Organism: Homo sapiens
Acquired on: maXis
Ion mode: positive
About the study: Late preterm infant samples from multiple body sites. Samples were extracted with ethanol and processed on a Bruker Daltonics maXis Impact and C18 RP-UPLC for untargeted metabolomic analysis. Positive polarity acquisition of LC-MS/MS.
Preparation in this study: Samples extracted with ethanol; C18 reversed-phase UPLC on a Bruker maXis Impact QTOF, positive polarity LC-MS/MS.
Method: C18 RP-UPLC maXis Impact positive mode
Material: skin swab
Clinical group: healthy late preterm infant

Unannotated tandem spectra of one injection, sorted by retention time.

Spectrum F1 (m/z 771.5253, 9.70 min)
Very strong (> 70 %): m/z 771.5223
Medium (10–30 %): m/z 447.2938
Weak (≤ 10 %): m/z 117.0923; 563.3803; 389.2534; 175.1362; 737.5110; 621.4295; 505.3427; 679.4683; 337.1078; 115.0757; 331.2145; 233.1783; 738.5129; 186.1256; 157.1230; 313.1986

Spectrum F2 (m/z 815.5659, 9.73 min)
Very strong (> 70 %): m/z 815.5677
Weak (≤ 10 %): m/z 447.3067; 505.3412; 563.3775; 621.4250; 389.2510; 215.1473; 175.1330; 117.0937; 337.1032; 157.1066; 233.1783; 737.5114; 186.1264; 273.1942; 679.4717; 99.0821; 390.2587

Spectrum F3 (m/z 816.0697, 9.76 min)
Very strong (> 70 %): m/z 816.0684
Weak (≤ 10 %): m/z 814.5645; 505.3366; 175.1365; 337.1091; 563.3823; 621.4177; 117.0934; 679.4717; 447.2878; 795.5500; 389.2514; 157.1022; 737.5111; 186.1259; 371.2505

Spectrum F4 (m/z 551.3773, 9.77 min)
Very strong (> 70 %): m/z 551.3749
Weak (≤ 10 %): m/z 174.0719; 203.0919; 307.1068; 282.2848; 299.3092; 247.0467; 447.3007

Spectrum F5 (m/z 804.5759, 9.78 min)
Very strong (> 70 %): m/z 447.2964; 505.3396; 389.2550
Strong (30–70 %): m/z 117.0926; 563.3810; 621.4243; 175.1355; 679.4658; 737.5089; 186.1253; 622.4305
Medium (10–30 %): m/z 157.1055; 564.3837; 331.2129; 795.5510; 506.3408; 115.0763; 233.1766

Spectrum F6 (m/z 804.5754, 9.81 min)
Very strong (> 70 %): m/z 621.4245; 447.2975; 505.3386; 563.3825; 117.0926; 389.2550
Strong (30–70 %): m/z 175.1337; 679.4650; 737.5087; 157.1054; 795.5491; 331.2109; 186.1247; 233.1764
Medium (10–30 %): m/z 448.3014; 622.4262; 680.4684; 313.2044

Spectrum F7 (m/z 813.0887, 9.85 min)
Very strong (> 70 %): m/z 337.1068
Strong (30–70 %): m/z 389.2517; 505.3450; 679.4595; 186.1265; 117.0884; 233.1739; 157.1058
Medium (10–30 %): m/z 447.2976; 429.2884; 115.0782; 175.1321; 621.4147; 438.2878; 506.3418

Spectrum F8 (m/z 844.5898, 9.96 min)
Very strong (> 70 %): m/z 844.5876
Weak (≤ 10 %): m/z 563.3895; 389.2557; 117.0947; 737.5001; 505.3397; 233.1830; 337.1110; 447.2926; 621.4101; 157.1235; 157.1047; 186.1266; 738.4865; 679.4730; 175.1356; 795.5343; 215.1447

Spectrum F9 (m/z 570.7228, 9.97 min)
Very strong (> 70 %): m/z 570.7219
Weak (≤ 10 %): m/z 174.0714; 232.1122; 568.4955; 155.0843; 539.2820; 115.0754; 203.0941; 262.1307; 233.1154; 389.2561; 331.2092

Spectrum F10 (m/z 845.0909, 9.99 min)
Very strong (> 70 %): m/z 845.0883
Weak (≤ 10 %): m/z 843.5786; 389.2614; 505.3420; 117.0923; 679.4506; 563.3784; 738.5167; 737.5084; 447.2960; 337.1060; 186.1263; 233.1761; 622.4186; 621.4240; 175.1357; 843.5142; 796.5563

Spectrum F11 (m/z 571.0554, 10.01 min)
Very strong (> 70 %): m/z 571.0569
Weak (≤ 10 %): m/z 174.0749; 249.0656; 175.0737; 447.2928; 261.1363; 203.0978; 550.4833; 262.1329; 204.0918

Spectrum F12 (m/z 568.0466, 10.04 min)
Very strong (> 70 %): m/z 310.3154
Strong (30–70 %): m/z 282.2841; 203.0893; 232.1138; 174.0736; 204.0981
Medium (10–30 %): m/z 299.3098; 155.0822; 539.2836; 261.1378; 249.0688; 481.2429
